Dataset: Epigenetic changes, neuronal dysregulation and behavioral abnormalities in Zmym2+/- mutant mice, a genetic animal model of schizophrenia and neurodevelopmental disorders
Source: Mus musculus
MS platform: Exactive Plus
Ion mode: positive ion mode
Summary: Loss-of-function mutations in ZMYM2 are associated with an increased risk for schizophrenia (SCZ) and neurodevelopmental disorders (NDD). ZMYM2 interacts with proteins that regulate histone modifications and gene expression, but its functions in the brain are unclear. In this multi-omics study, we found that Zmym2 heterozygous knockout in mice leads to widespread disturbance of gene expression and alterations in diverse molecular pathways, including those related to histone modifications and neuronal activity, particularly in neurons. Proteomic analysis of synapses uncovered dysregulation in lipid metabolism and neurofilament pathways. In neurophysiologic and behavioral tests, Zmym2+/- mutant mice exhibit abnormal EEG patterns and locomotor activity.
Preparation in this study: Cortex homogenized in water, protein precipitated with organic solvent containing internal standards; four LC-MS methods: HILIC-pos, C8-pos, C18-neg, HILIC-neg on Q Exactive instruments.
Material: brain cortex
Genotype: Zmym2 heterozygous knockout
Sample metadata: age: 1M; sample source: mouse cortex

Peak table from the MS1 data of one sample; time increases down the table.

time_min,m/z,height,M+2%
9.57,735.514,1.2e5,-
9.57,414.358,1.2e5,-
9.57,649.516,1.0e5,-
9.57,470.384,1.4e5,-
9.57,330.300,1.1e5,-
9.57,750.538,8.0e4,-
9.57,360.323,7.7e4,-
9.57,716.581,7.5e4,-
9.58,703.598,7.2e5,-
9.58,629.554,5.0e5,-
9.58,361.273,2.5e5,-
9.58,744.649,2.3e5,-
9.58,772.663,1.3e5,-
9.58,848.552,7.6e4,-
9.58,337.273,7.5e4,-
9.58,799.668,3.2e5,-
9.58,627.535,2.6e5,-
9.58,756.633,2.2e5,-
9.58,752.506,1.6e5,-
9.58,287.237,1.2e5,-
9.58,845.585,9.3e4,-
9.58,234.951,9.3e4,-
9.58,564.526,8.9e4,-
9.58,569.433,7.2e4,-
9.58,858.524,1.2e5,-
9.58,327.078,9.9e4,-
9.58,453.394,9.2e4,-
9.58,270.978,9.2e4,-
9.58,583.566,8.7e4,-
9.58,467.373,8.0e4,-
9.58,603.590,7.8e4,-
9.58,432.280,7.7e4,-
9.58,288.922,7.2e4,-
9.59,762.645,7.2e5,14
9.59,765.584,9.0e4,-
9.59,624.519,8.9e4,-
9.59,236.066,8.4e4,-
9.59,887.631,8.2e4,-
9.59,407.352,7.3e4,-
9.60,470.420,1.2e5,-
